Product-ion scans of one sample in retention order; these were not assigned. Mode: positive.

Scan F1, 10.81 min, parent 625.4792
<peaks>
  321.239, 29
  322.243, 12
  323.244, 2
  324.247, 3
  325.214, 3
  327.230, 100
  328.234, 24
  329.239, 5
  475.994, 3
  477.990, 4
  540.001, 6
  558.013, 3
  622.029, 32
  623.031, 18
</peaks>

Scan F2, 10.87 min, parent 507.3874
<peaks>
  98.975, 37
  107.086, 18
  189.120, 49
  198.127, 100
  321.242, 26
  337.206, 65
  355.215, 77
  356.221, 27
  358.262, 23
  358.761, 21
  373.225, 65
  374.226, 18
  377.227, 21
  505.365, 19
</peaks>

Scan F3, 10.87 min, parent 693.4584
<peaks>
  271.085, 13
  321.243, 26
  322.243, 15
  353.172, 29
  355.215, 16
  358.261, 45
  370.183, 29
  371.186, 100
  372.196, 33
  373.185, 27
  374.194, 26
  388.188, 26
  395.207, 47
  395.268, 14
</peaks>

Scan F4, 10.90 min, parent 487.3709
<peaks>
  245.228, 17
  253.122, 12
  321.241, 12
  321.274, 12
  322.285, 12
  337.209, 69
  338.212, 27
  355.216, 100
  356.218, 18
  373.224, 40
  374.227, 14
  377.228, 15
  398.217, 12
  485.360, 16
</peaks>

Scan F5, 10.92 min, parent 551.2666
<peaks>
  370.196, 8
  377.239, 9
  435.207, 8
  450.236, 14
  463.211, 8
  495.272, 18
  496.281, 8
  508.251, 10
  509.262, 11
  523.267, 79
  524.273, 27
  525.281, 12
  536.234, 15
  551.263, 100
</peaks>

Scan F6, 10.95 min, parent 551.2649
<peaks>
  267.085, 7
  337.229, 6
  377.239, 12
  407.224, 7
  408.242, 7
  424.257, 7
  451.251, 9
  452.267, 10
  495.270, 15
  496.274, 9
  523.270, 41
  524.273, 9
  536.237, 7
  551.264, 100
</peaks>

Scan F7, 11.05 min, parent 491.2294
<peaks>
  110.102, 16
  189.119, 17
  239.072, 21
  280.983, 16
  321.281, 17
  333.163, 21
  335.218, 30
  363.325, 17
  377.232, 100
  378.238, 35
  395.215, 31
  466.176, 16
  488.366, 24
  489.361, 22
</peaks>

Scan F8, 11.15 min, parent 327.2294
<peaks>
  93.064, 11
  123.105, 12
  157.997, 12
  159.974, 11
  161.132, 14
  191.187, 12
  201.009, 11
  212.886, 11
  217.886, 14
  230.136, 11
  255.102, 11
  268.874, 12
  277.220, 12
  327.230, 100
</peaks>

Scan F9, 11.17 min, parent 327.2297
<peaks>
  97.064, 8
  141.067, 7
  156.981, 7
  166.098, 8
  171.030, 8
  176.986, 8
  206.117, 8
  226.269, 8
  238.876, 8
  241.124, 9
  265.260, 8
  283.126, 8
  325.220, 19
  327.230, 100
</peaks>

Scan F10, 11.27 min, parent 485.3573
<peaks>
  68.101, 11
  161.112, 11
  178.041, 10
  197.817, 10
  217.194, 11
  238.080, 10
  245.152, 10
  314.278, 10
  321.285, 15
  334.263, 10
  348.012, 10
  377.378, 12
  379.195, 10
  485.359, 100
</peaks>

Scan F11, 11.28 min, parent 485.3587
<peaks>
  121.096, 12
  163.117, 14
  186.966, 12
  203.145, 14
  303.200, 11
  341.178, 11
  343.094, 12
  355.239, 12
  358.111, 11
  364.751, 13
  369.863, 11
  431.023, 11
  446.390, 11
  485.362, 100
</peaks>

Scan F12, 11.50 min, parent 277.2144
<peaks>
  110.102, 11
  115.966, 10
  149.023, 100
  152.943, 8
  158.011, 9
  170.953, 8
  189.005, 9
  209.098, 8
  217.130, 10
  231.934, 8
  247.095, 8
  251.902, 11
  252.154, 9
  275.237, 9
</peaks>

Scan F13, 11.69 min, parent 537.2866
<peaks>
  165.088, 7
  401.263, 9
  435.270, 4
  436.260, 4
  437.268, 12
  437.326, 4
  439.273, 4
  449.227, 5
  493.222, 4
  509.288, 29
  510.295, 9
  511.297, 6
  522.266, 6
  537.286, 100
</peaks>

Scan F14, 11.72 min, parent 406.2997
<peaks>
  109.103, 44
  112.999, 44
  135.932, 51
  149.135, 59
  166.021, 56
  174.983, 44
  189.004, 57
  195.004, 53
  210.033, 48
  247.047, 48
  250.010, 48
  261.861, 44
  345.279, 46
  406.300, 100
</peaks>

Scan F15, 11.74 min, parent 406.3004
<peaks>
  145.102, 44
  156.993, 41
  191.035, 41
  226.090, 53
  262.894, 41
  267.790, 43
  281.903, 54
  316.191, 41
  322.153, 51
  327.222, 66
  335.213, 49
  343.149, 41
  357.230, 66
  406.296, 100
</peaks>

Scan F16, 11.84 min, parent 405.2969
<peaks>
  105.072, 11
  118.959, 14
  129.016, 11
  185.071, 13
  191.068, 11
  215.044, 12
  227.071, 12
  251.161, 11
  290.004, 11
  320.195, 17
  337.206, 42
  339.217, 12
  403.299, 14
  405.294, 100
</peaks>

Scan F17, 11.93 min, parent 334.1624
<peaks>
  140.984, 35
  142.999, 28
  153.021, 25
  156.977, 24
  167.034, 28
  170.995, 54
  174.987, 26
  185.009, 65
  189.006, 100
  193.054, 25
  199.002, 32
  203.025, 24
  209.014, 22
  235.100, 22
</peaks>

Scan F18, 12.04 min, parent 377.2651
<peaks>
  140.986, 48
  153.990, 37
  169.016, 52
  170.993, 70
  174.990, 83
  176.988, 48
  181.020, 37
  181.045, 44
  185.008, 100
  189.004, 78
  209.010, 40
  211.028, 45
  335.147, 42
  377.268, 35
</peaks>

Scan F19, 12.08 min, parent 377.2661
<peaks>
  145.013, 23
  167.037, 31
  169.016, 39
  170.997, 38
  174.991, 31
  185.009, 25
  189.008, 41
  199.003, 37
  199.026, 32
  213.038, 24
  229.043, 23
  239.051, 26
  334.168, 27
  377.266, 100
</peaks>

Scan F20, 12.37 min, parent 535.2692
<peaks>
  192.881, 8
  254.922, 9
  254.943, 8
  284.965, 8
  286.950, 8
  298.990, 7
  300.970, 7
  314.984, 9
  322.980, 7
  395.082, 19
  397.075, 14
  415.082, 6
  431.104, 10
  535.270, 100
</peaks>

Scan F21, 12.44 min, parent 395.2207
<peaks>
  131.000, 37
  143.001, 31
  158.994, 60
  170.995, 75
  173.010, 100
  174.989, 100
  176.986, 45
  184.984, 44
  185.010, 53
  189.006, 90
  191.001, 31
  199.025, 42
  313.165, 47
  331.176, 44
</peaks>

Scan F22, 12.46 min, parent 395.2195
<peaks>
  131.000, 39
  156.979, 47
  158.974, 49
  158.995, 88
  167.036, 39
  170.994, 95
  173.011, 63
  174.991, 100
  176.983, 45
  185.010, 50
  189.006, 81
  191.000, 66
  199.027, 37
  331.178, 71
</peaks>

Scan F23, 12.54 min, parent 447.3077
<peaks>
  109.099, 7
  125.137, 8
  147.119, 7
  149.135, 7
  151.080, 7
  163.076, 7
  165.091, 13
  177.087, 7
  201.128, 8
  209.193, 7
  387.283, 10
  443.116, 7
  445.316, 8
  447.306, 100
</peaks>

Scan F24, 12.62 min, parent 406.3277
<peaks>
  91.067, 10
  137.135, 9
  167.806, 9
  175.873, 8
  205.991, 8
  238.068, 8
  249.984, 8
  250.110, 8
  339.220, 13
  347.170, 16
  360.324, 100
  360.379, 13
  361.328, 21
  406.327, 36
</peaks>

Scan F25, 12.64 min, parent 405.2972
<peaks>
  109.105, 10
  123.116, 10
  151.046, 8
  151.073, 9
  176.026, 9
  196.988, 9
  203.150, 11
  219.948, 10
  267.067, 10
  293.130, 10
  312.100, 9
  360.322, 53
  361.326, 15
  405.297, 100
</peaks>

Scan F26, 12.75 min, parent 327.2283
<peaks>
  145.134, 15
  215.885, 22
  220.864, 24
  221.869, 12
  230.866, 13
  232.882, 15
  233.892, 14
  235.906, 15
  238.873, 18
  245.880, 12
  246.905, 14
  251.907, 11
  325.210, 15
  327.230, 100
</peaks>

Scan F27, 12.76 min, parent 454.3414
<peaks>
  133.107, 13
  133.971, 11
  138.032, 12
  151.068, 11
  152.074, 11
  172.046, 23
  249.177, 12
  260.967, 10
  304.235, 10
  305.296, 15
  317.004, 11
  349.199, 11
  426.746, 11
  454.339, 100
</peaks>

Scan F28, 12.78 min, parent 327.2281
<peaks>
  115.962, 20
  192.873, 16
  202.869, 12
  215.893, 17
  216.793, 14
  228.893, 16
  230.861, 19
  233.898, 23
  234.901, 12
  238.873, 14
  243.881, 18
  261.892, 13
  325.212, 15
  327.229, 100
</peaks>

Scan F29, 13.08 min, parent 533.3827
<peaks>
  137.095, 14
  208.940, 14
  212.034, 14
  212.909, 13
  264.951, 16
  292.982, 15
  304.252, 13
  350.988, 13
  363.021, 14
  395.085, 21
  405.356, 13
  407.312, 100
  408.321, 24
  475.118, 14
</peaks>

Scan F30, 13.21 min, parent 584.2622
<peaks>
  211.082, 4
  227.115, 4
  258.106, 4
  269.102, 8
  271.109, 6
  286.130, 19
  287.132, 6
  288.144, 4
  297.123, 9
  298.131, 4
  299.138, 100
  300.141, 19
  301.152, 6
  584.258, 6
</peaks>

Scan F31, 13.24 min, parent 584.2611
<peaks>
  211.085, 4
  227.120, 7
  253.137, 4
  269.101, 5
  271.106, 4
  286.129, 26
  287.135, 7
  297.124, 5
  298.126, 5
  299.138, 100
  300.142, 21
  569.249, 4
  582.250, 4
  584.261, 9
</peaks>

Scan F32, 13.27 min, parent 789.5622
<peaks>
  129.093, 7
  184.073, 7
  215.178, 11
  288.141, 9
  321.239, 7
  337.235, 6
  367.157, 7
  372.259, 7
  397.267, 11
  398.289, 7
  464.237, 7
  532.741, 6
  786.427, 7
  789.566, 100
</peaks>

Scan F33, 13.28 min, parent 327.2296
<peaks>
  107.090, 11
  148.095, 9
  165.115, 12
  186.868, 14
  220.868, 14
  233.898, 9
  243.888, 14
  244.889, 9
  245.875, 12
  256.264, 18
  261.889, 9
  265.148, 10
  285.281, 28
  327.229, 100
</peaks>

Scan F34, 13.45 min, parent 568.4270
<peaks>
  119.085, 63
  131.084, 50
  133.104, 58
  145.101, 89
  147.115, 54
  149.092, 48
  157.100, 100
  159.114, 49
  175.147, 60
  185.134, 57
  198.138, 45
  209.132, 85
  338.259, 70
  568.424, 50
</peaks>

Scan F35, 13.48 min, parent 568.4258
<peaks>
  119.086, 66
  131.086, 26
  133.102, 28
  143.085, 48
  145.101, 100
  147.116, 37
  157.101, 40
  159.120, 48
  171.117, 52
  173.134, 39
  183.116, 50
  187.150, 35
  197.133, 28
  199.149, 27
</peaks>

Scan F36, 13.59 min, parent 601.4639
<peaks>
  119.080, 10
  152.111, 8
  176.989, 8
  211.138, 9
  237.167, 9
  284.287, 9
  307.144, 9
  319.259, 9
  422.866, 11
  447.091, 9
  520.403, 9
  587.561, 9
  599.580, 9
  601.465, 100
</peaks>

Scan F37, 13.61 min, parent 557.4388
<peaks>
  111.861, 4
  163.114, 5
  187.965, 4
  195.112, 4
  213.072, 4
  266.172, 4
  266.974, 4
  284.298, 3
  322.289, 4
  341.149, 4
  372.789, 4
  411.370, 4
  555.395, 5
  557.437, 100
</peaks>

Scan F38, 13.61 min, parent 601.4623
<peaks>
  107.966, 8
  160.913, 7
  184.887, 7
  206.008, 7
  217.168, 7
  251.114, 9
  252.183, 7
  414.338, 7
  437.194, 7
  440.104, 7
  512.255, 7
  599.413, 11
  599.451, 8
  601.463, 100
</peaks>

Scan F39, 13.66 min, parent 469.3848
<peaks>
  97.097, 2
  151.000, 2
  164.116, 2
  184.885, 2
  209.069, 2
  213.092, 2
  301.295, 2
  316.039, 2
  358.250, 2
  416.684, 2
  466.545, 3
  467.442, 2
  467.542, 2
  469.385, 100
</peaks>

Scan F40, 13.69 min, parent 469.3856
<peaks>
  95.084, 2
  155.119, 2
  185.050, 2
  191.178, 2
  194.993, 2
  222.078, 2
  224.216, 2
  318.060, 2
  416.757, 2
  440.805, 2
  447.175, 2
  466.537, 5
  467.533, 5
  469.386, 100
</peaks>

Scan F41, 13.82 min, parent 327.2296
<peaks>
  115.960, 12
  116.972, 14
  187.151, 11
  192.872, 10
  210.888, 13
  215.888, 14
  220.864, 15
  230.876, 13
  233.896, 21
  235.897, 12
  238.880, 11
  263.896, 11
  325.203, 25
  327.227, 100
</peaks>

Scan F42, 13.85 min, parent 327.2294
<peaks>
  98.963, 12
  109.103, 10
  115.963, 22
  210.884, 16
  215.887, 13
  217.891, 13
  227.140, 10
  233.899, 16
  238.878, 18
  244.888, 12
  269.204, 11
  284.293, 13
  325.219, 10
  327.228, 100
</peaks>

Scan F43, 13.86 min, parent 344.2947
<peaks>
  109.105, 12
  149.129, 10
  176.123, 11
  177.127, 10
  196.121, 11
  223.173, 13
  229.206, 13
  317.196, 11
  325.132, 10
  328.259, 14
  329.253, 10
  342.373, 11
  342.409, 10
  344.294, 100
</peaks>

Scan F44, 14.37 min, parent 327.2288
<peaks>
  98.961, 9
  140.981, 9
  154.162, 9
  208.931, 11
  213.888, 9
  220.876, 10
  228.894, 13
  233.896, 29
  256.886, 10
  262.897, 13
  263.897, 10
  269.112, 9
  325.215, 26
  327.229, 100
</peaks>

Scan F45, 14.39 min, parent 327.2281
<peaks>
  108.082, 11
  126.969, 17
  133.969, 10
  170.108, 11
  170.155, 10
  205.156, 10
  233.899, 20
  235.899, 18
  236.203, 10
  240.878, 17
  243.171, 12
  261.899, 14
  325.216, 14
  327.228, 100
</peaks>

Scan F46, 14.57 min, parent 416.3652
<peaks>
  124.086, 8
  137.056, 10
  150.067, 24
  151.075, 100
  152.080, 21
  176.077, 14
  191.108, 25
  192.114, 12
  201.133, 8
  205.122, 10
  219.188, 8
  237.124, 8
  414.365, 10
  416.361, 54
</peaks>

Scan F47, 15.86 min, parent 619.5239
<peaks>
  140.991, 15
  165.095, 13
  196.105, 16
  200.015, 15
  248.986, 17
  272.974, 16
  323.249, 37
  323.292, 17
  337.159, 26
  339.162, 23
  534.312, 15
  540.017, 14
  541.148, 15
  619.525, 100
</peaks>

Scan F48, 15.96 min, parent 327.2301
<peaks>
  98.959, 14
  118.968, 14
  126.968, 16
  142.996, 23
  202.870, 17
  210.886, 17
  215.888, 20
  221.170, 14
  233.905, 21
  238.876, 15
  245.880, 25
  263.885, 21
  325.215, 23
  327.229, 100
</peaks>

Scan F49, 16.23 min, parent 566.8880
<peaks>
  90.975, 17
  147.998, 9
  158.964, 71
  166.091, 9
  180.084, 9
  199.086, 9
  226.951, 100
  227.957, 11
  265.175, 10
  280.270, 9
  295.859, 9
  362.932, 16
  511.284, 10
  543.606, 9
</peaks>

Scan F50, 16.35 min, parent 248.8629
<peaks>
  113.964, 21
  115.959, 100
  116.963, 4
  124.088, 16
  125.085, 4
  128.872, 6
  131.977, 4
  133.969, 26
  134.970, 4
  148.087, 8
  162.876, 4
  190.870, 6
  208.886, 5
  226.897, 5
</peaks>

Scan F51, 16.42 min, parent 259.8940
<peaks>
  93.070, 24
  115.960, 25
  172.894, 18
  189.864, 43
  190.870, 51
  191.874, 22
  200.869, 45
  206.885, 27
  208.882, 100
  212.879, 21
  219.120, 17
  226.906, 27
  229.898, 22
  246.864, 16
</peaks>

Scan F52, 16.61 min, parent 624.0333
<peaks>
  269.937, 2
  287.951, 2
  289.942, 2
  393.972, 3
  413.976, 2
  415.971, 2
  455.988, 4
  475.997, 4
  477.989, 7
  540.006, 16
  558.015, 6
  622.029, 100
  624.035, 2
</peaks>

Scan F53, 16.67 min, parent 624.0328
<peaks>
  393.973, 3
  415.972, 3
  455.988, 3
  475.994, 4
  477.988, 6
  540.008, 15
  541.008, 2
  558.018, 4
  622.030, 100
  624.035, 3
</peaks>

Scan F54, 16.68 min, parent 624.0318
<peaks>
  331.951, 4
  393.970, 4
  413.976, 2
  415.972, 4
  455.985, 6
  457.981, 2
  475.993, 4
  477.987, 7
  540.006, 15
  541.008, 3
  558.014, 4
  622.030, 100
  624.031, 3
</peaks>

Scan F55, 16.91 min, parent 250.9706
<peaks>
  113.963, 12
  114.964, 14
  115.960, 100
  117.960, 14
  131.974, 17
  133.968, 33
  135.973, 11
  137.111, 9
  166.916, 10
  180.913, 10
  190.931, 13
  200.921, 10
  224.921, 12
  244.878, 15
</peaks>

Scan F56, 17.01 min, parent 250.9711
<peaks>
  108.962, 13
  113.966, 15
  115.960, 100
  125.957, 16
  133.968, 52
  137.966, 20
  139.987, 12
  144.926, 11
  180.126, 11
  182.998, 11
  186.991, 12
  194.865, 11
  201.895, 10
  231.907, 11
</peaks>

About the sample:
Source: Homo sapiens
Acquired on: maXis
Study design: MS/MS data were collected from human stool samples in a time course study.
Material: stool
Method: maXis instrument, MS/MS
Study: Human Stool Study from Human Stool
Keywords: Human, Time Course, Stool
